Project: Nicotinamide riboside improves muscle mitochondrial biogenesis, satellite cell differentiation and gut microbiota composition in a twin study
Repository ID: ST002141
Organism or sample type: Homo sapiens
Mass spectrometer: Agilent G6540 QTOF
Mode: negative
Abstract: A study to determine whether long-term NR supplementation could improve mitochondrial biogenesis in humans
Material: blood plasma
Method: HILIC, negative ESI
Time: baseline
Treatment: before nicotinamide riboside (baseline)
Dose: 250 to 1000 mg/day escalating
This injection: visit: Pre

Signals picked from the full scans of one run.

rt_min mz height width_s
3.43 458.993 1.9e3 42
3.43 334.995 1.9e3 11
3.43 368.989 1.7e3 15
3.43 418.992 1.7e3 43
3.44 92.928 3.8e3 14
3.44 326.991 2.0e3 11
3.44 160.842 1.7e3 10
3.44 634.998 1.7e3 15
3.44 484.996 1.6e3 13
3.45 550.996 1.7e3 73
3.46 318.989 2.0e3 12
3.46 472.998 1.6e3 36
3.47 264.993 1.9e3 21
3.47 544.997 1.7e3 24
3.49 374.990 1.6e3 4
3.50 406.995 1.7e3 75
3.53 531.000 1.6e3 25
3.60 374.992 1.8e3 9
3.62 607.000 1.8e3 17
3.62 326.988 1.6e3 5
3.63 324.993 1.6e3 18
3.65 308.997 1.7e3 20
3.67 390.995 1.6e3 9
3.70 308.998 2.0e3 50
3.71 500.994 1.7e3 59
3.72 326.991 1.9e3 59
3.73 243.062 5.5e3 6
3.73 424.991 1.6e3 27
3.74 368.989 1.8e3 9
3.77 318.987 1.8e3 20
3.80 584.997 1.7e3 61
3.85 276.993 2.4e3 50
3.85 356.994 1.8e3 32
3.86 400.993 1.7e3 65
3.89 162.983 1.8e3 32
3.90 186.104 1.7e3 33
3.91 144.992 2.1e3 45
3.91 300.993 1.9e3 54
3.92 226.993 1.6e3 18
3.94 264.992 2.4e3 51
3.97 455.000 1.6e3 6
3.98 194.989 2.2e3 56
4.02 354.990 1.6e3 16
4.03 324.993 1.7e3 30
4.06 268.987 1.9e3 33
4.08 350.992 1.9e3 59
4.08 344.983 1.7e3 7
4.11 68.996 5.2e3 65
4.15 374.991 2.1e3 32
4.16 344.987 1.7e3 27
4.16 408.996 1.7e3 5
4.16 390.997 1.7e3 40
4.17 434.994 1.6e3 41
4.17 440.996 1.6e3 33
4.18 376.990 2.2e3 18
4.19 318.987 1.7e3 23
4.21 422.996 1.9e3 33
4.22 203.082 2.4e3 4
4.22 244.988 2.4e3 45
4.22 472.996 1.8e3 21
4.23 294.986 2.0e3 73
4.23 276.994 1.9e3 24
4.23 356.995 1.8e3 41
4.25 466.996 1.7e3 66
4.36 350.995 1.6e3 9
4.38 91.004 1.2e4 75
4.39 966.001 7.0e3 67
4.39 480.996 1.7e3 49
4.45 308.997 1.7e3 10
4.46 128.035 4.3e3 4
4.47 374.988 1.8e3 13
4.60 180.973 1.0e4 7
4.60 384.935 9.2e3 8
4.60 452.923 9.1e3 11
4.60 520.910 7.5e3 14
4.61 112.986 7.0e4 8
4.61 248.960 1.7e4 7
4.61 316.948 1.4e4 8
4.68 588.897 6.2e3 15
4.68 656.885 4.4e3 13
4.68 1064.807 1.9e3 11
4.69 724.873 3.5e3 14
4.69 860.846 2.4e3 12
4.69 996.820 2.1e3 13
4.70 792.858 3.2e3 13
4.70 1132.791 1.9e3 9
4.72 928.835 2.3e3 12
4.92 324.986 2.0e3 6
4.94 167.021 2.9e4 3
4.94 335.050 2.7e4 2
4.94 357.031 8.3e3 2
4.94 281.013 5.4e3 2
4.94 400.996 2.1e3 6
4.94 927.057 1.8e3 2
4.95 235.008 2.0e3 6
4.96 302.994 1.8e3 6
5.01 206.103 2.7e3 3
5.01 180.974 2.4e3 15
5.03 248.961 7.4e3 9
5.03 324.992 1.9e3 8
